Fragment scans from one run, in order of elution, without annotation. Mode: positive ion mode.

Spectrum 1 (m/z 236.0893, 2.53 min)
#m/z (Th)|abundance
55.934|49.3
68.049|9.6
70.065|7.4
71.927|6.7
72.937|24.1
77.040|8.3
81.936|6.9
82.943|6.0
84.959|7.5
91.053|6.1
121.051|5.6
131.005|6.6
132.904|100.0
133.903|10.1
134.900|10.3
136.051|12.7
158.980|7.6
160.908|6.1

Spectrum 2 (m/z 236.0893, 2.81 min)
#m/z (Th)|abundance
55.934|76.8
56.941|6.8
56.964|8.9
67.982|9.3
68.050|5.5
71.929|9.1
72.937|12.3
77.038|24.2
84.960|11.9
87.004|5.3
113.000|7.0
128.057|6.1
129.067|10.0
132.903|100.0
133.900|9.3
157.978|6.0
179.919|12.1
202.835|5.6

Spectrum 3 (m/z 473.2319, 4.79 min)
#m/z (Th)|abundance
52.999|4.2
72.937|3.2
96.057|3.5
101.017|3.2
102.128|3.8
123.066|3.1
132.045|3.2
153.100|3.6
177.088|100.0
178.092|11.7
196.102|3.4
199.069|3.5
207.099|6.5
218.897|3.5
253.141|4.3
263.869|3.2
306.769|4.2
428.796|11.0

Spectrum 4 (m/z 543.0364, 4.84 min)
#m/z (Th)|abundance
146.060|3.6
178.032|6.7
191.954|11.0
193.952|7.2
239.953|3.3
240.961|4.9
246.992|28.9
248.000|100.0
249.000|19.5
249.998|49.0
251.001|4.8
276.005|4.2
277.003|2.7
293.987|41.9
294.991|6.9
295.986|21.7
310.989|4.7
312.988|2.8

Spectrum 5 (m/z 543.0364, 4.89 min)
#m/z (Th)|abundance
68.049|3.2
146.060|5.2
177.938|3.3
178.031|4.3
191.954|13.0
193.951|5.0
193.990|3.6
240.961|6.6
246.993|34.7
248.000|100.0
249.001|19.4
249.999|42.4
277.005|3.1
293.988|42.3
294.992|8.7
295.986|21.9
296.989|3.7
310.992|7.3

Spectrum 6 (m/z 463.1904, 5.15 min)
#m/z (Th)|abundance
98.975|46.1
101.054|52.5
107.048|48.7
113.964|52.3
121.050|90.3
129.070|41.3
135.033|60.8
153.072|53.4
158.043|70.1
162.099|58.6
165.088|100.0
180.909|46.5
183.157|47.8
187.069|51.9
222.095|42.9
234.851|42.6
249.105|94.1
262.847|63.3

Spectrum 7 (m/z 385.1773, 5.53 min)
#m/z (Th)|abundance
67.017|74.3
83.988|61.6
98.059|65.9
100.112|58.6
109.066|67.4
111.043|59.9
140.066|59.4
148.966|55.3
159.090|72.6
176.986|90.0
182.081|58.2
194.998|55.9
207.081|75.0
209.108|83.5
215.068|100.0
238.042|60.2
247.973|81.8
255.308|81.6

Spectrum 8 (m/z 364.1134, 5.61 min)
#m/z (Th)|abundance
68.048|4.8
69.071|2.5
70.064|4.6
70.995|100.0
72.991|5.3
79.053|4.0
84.959|4.0
85.076|3.2
112.022|3.4
119.073|2.5
120.045|34.5
123.091|10.1
125.108|8.5
146.060|3.6
173.068|2.9
175.089|3.1
190.031|27.4
191.034|4.0

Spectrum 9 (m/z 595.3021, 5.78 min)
#m/z (Th)|abundance
207.101|3.2
208.098|3.1
249.106|42.8
250.112|7.2
261.103|7.0
264.887|3.0
273.111|3.5
280.847|3.1
285.100|5.1
305.126|3.0
307.146|3.4
337.158|100.0
338.161|9.7
339.160|2.7
366.973|2.9
369.184|19.5
370.183|3.2
534.246|4.2

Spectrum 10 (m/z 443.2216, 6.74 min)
#m/z (Th)|abundance
69.044|4.1
82.040|2.7
97.027|2.1
123.039|2.3
123.067|2.9
144.044|17.3
177.088|100.0
178.091|10.6
179.089|2.2
193.119|2.0
196.093|2.5
200.986|2.8
207.097|4.9
218.996|3.4
239.072|2.4
253.141|3.2
262.087|2.0
266.108|2.3

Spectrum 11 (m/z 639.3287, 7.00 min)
#m/z (Th)|abundance
165.088|81.0
166.091|9.3
177.088|100.0
178.091|11.1
195.098|20.6
207.098|48.0
208.099|11.6
249.105|42.3
261.106|17.2
281.132|14.5
293.133|34.1
337.159|65.2
338.162|18.1
369.184|38.7
413.211|15.9
502.225|11.0
534.249|10.4
639.328|10.9

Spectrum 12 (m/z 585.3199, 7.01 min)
#m/z (Th)|abundance
69.045|3.0
123.066|2.7
138.076|1.1
165.088|100.0
166.091|8.7
177.088|79.8
178.091|8.9
195.099|12.1
207.099|10.7
465.812|1.2

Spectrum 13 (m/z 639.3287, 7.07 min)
#m/z (Th)|abundance
79.017|11.0
137.072|8.0
165.086|28.0
177.088|63.2
179.066|8.4
207.097|17.5
209.114|11.1
249.105|18.8
261.105|27.1
281.132|8.6
293.134|49.8
295.139|11.7
295.983|7.5
337.159|100.0
338.163|9.6
369.187|31.2
385.770|15.7
413.210|13.3

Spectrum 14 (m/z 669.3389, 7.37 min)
#m/z (Th)|abundance
121.016|11.5
165.087|16.1
177.088|43.4
178.092|12.5
185.053|19.4
207.098|53.3
217.080|26.8
249.105|26.0
261.105|26.5
263.119|13.7
293.133|96.5
294.136|13.7
323.140|10.2
337.159|100.0
338.165|18.8
369.184|31.3
575.271|17.8
576.277|15.9

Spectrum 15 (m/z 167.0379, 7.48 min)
#m/z (Th)|abundance
51.940|12.8
53.939|9.5
53.977|66.2
55.934|100.0
56.964|29.3
59.935|7.8
63.022|10.3
64.968|6.5
65.039|12.4
66.985|14.1
67.934|21.1
69.934|12.8
71.012|13.4
71.928|23.4
84.936|14.0
84.960|5.3
97.968|9.3
113.038|8.6

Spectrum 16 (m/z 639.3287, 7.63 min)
#m/z (Th)|abundance
100.022|5.4
110.019|7.2
163.072|10.3
177.088|18.6
217.079|4.1
244.069|5.4
261.107|10.5
266.084|4.5
293.133|100.0
294.136|17.5
295.138|8.4
325.156|12.1
328.801|6.6
337.159|73.4
338.161|14.4
339.012|4.6
442.682|4.7
446.915|5.0

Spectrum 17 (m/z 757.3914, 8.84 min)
#m/z (Th)|abundance
102.128|9.2
132.122|5.2
177.088|25.7
207.099|23.9
208.099|4.8
283.150|11.7
337.159|100.0
338.161|17.6
359.199|5.3
367.171|5.9
381.185|15.2
382.187|11.4
383.200|9.8
413.209|11.3
544.698|5.2
621.318|5.2
622.299|7.9
757.389|29.6

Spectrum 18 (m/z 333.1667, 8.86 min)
#m/z (Th)|abundance
55.028|75.0
66.035|76.6
75.019|68.9
77.038|63.4
105.000|62.8
106.065|67.9
119.083|57.1
124.018|70.6
127.039|72.7
147.080|100.0
172.991|82.2
175.007|90.1
175.964|59.4
186.929|60.1
215.032|91.2
235.094|78.7
277.021|82.5
294.988|56.7

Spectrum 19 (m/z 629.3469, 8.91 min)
#m/z (Th)|abundance
69.045|1.6
177.088|100.0
178.091|11.6
207.098|17.7
208.101|1.9
253.141|3.4

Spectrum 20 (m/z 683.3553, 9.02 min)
#m/z (Th)|abundance
73.047|7.5
98.061|4.7
124.021|4.3
166.157|5.1
183.100|5.7
185.054|4.8
236.003|8.2
257.217|4.5
281.049|5.8
293.129|7.3
313.172|4.6
316.009|5.7
337.159|100.0
338.160|24.5
341.013|6.3
369.181|14.1
370.189|8.8
638.874|7.6

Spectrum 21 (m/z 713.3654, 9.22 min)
#m/z (Th)|abundance
68.049|4.0
82.066|3.9
123.040|3.7
207.098|3.9
251.120|2.9
253.140|2.2
261.107|3.6
293.135|2.1
305.134|6.3
337.159|100.0
338.161|16.3
339.165|2.9
367.169|37.1
368.171|12.2
369.185|16.6
370.182|3.0
413.208|2.1
651.332|4.0

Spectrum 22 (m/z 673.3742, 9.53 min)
#m/z (Th)|abundance
177.088|100.0
178.091|13.1
207.098|27.3
208.102|3.0
253.140|2.7

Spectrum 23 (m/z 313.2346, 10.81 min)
#m/z (Th)|abundance
55.018|79.9
56.964|52.8
68.048|70.8
82.069|73.7
83.072|57.6
84.960|46.4
91.055|68.8
92.050|79.8
112.898|49.6
120.046|55.5
128.062|55.7
129.071|100.0
143.085|78.6
145.099|68.7
165.068|78.1
171.080|49.9
183.080|48.4
211.077|52.7

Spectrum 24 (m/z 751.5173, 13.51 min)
#m/z (Th)|abundance
569.318|0.7
751.517|100.0

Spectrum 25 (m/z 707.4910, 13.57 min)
#m/z (Th)|abundance
525.287|1.3
707.491|100.0

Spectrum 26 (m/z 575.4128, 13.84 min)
#m/z (Th)|abundance
55.055|1.7
100.022|1.5
121.030|0.9
124.994|1.0
141.067|1.2
173.023|1.3
185.067|1.2
206.099|1.7
217.006|1.6
232.090|1.5
274.253|1.0
300.268|1.0
354.311|1.3
357.111|1.0
393.212|5.0
406.137|1.5
432.450|1.3
575.413|100.0

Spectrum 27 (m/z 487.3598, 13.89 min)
#m/z (Th)|abundance
56.963|2.1
70.982|2.4
81.071|1.4
102.033|1.8
111.020|1.8
126.027|1.5
127.036|2.9
136.061|3.3
142.061|1.8
142.076|1.8
149.907|1.6
160.990|1.5
209.012|1.4
222.975|1.8
247.017|1.6
305.156|18.4
306.162|5.0
487.360|100.0

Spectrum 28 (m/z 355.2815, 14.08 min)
#m/z (Th)|abundance
56.963|100.0
70.995|89.4
73.047|65.0
84.960|70.1
102.128|74.7
107.067|71.9
120.884|79.2
124.991|50.0
128.061|82.0
133.103|47.8
164.873|50.8
166.868|51.7
198.109|77.7
235.165|55.3
259.034|47.2
281.116|59.9
311.256|97.1
348.284|49.3

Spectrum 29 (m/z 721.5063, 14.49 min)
#m/z (Th)|abundance
79.019|0.8
102.127|0.6
244.118|0.5
525.289|0.7
721.506|100.0

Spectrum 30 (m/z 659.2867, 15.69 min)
#m/z (Th)|abundance
57.068|38.9
91.052|20.8
102.126|25.8
159.024|29.2
237.109|29.6
258.055|16.6
304.295|23.6
327.077|64.0
383.137|100.0
391.190|20.5
399.763|17.4
424.138|22.2
439.197|55.0
487.326|26.8
495.264|88.1
503.789|33.0
581.299|18.1
659.281|33.3

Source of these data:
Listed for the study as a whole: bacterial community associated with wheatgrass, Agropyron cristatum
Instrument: Agilent iFunnel 6550 Q-ToF LC/MS System
Study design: Time-course study of the metabolic stability of control and wheatgrass-associated mixed microbial cultures.
Preparation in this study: Agilent Eclipse C18 column (1.8 um, 2.1x50 mm), water/acetonitrile gradient with 0.1% formic acid, 2-98% in 18 min, 0.4 mL/min; Agilent 6550 Q-ToF, positive mode MS/MS.
Material: mixed microbial culture
Dataset: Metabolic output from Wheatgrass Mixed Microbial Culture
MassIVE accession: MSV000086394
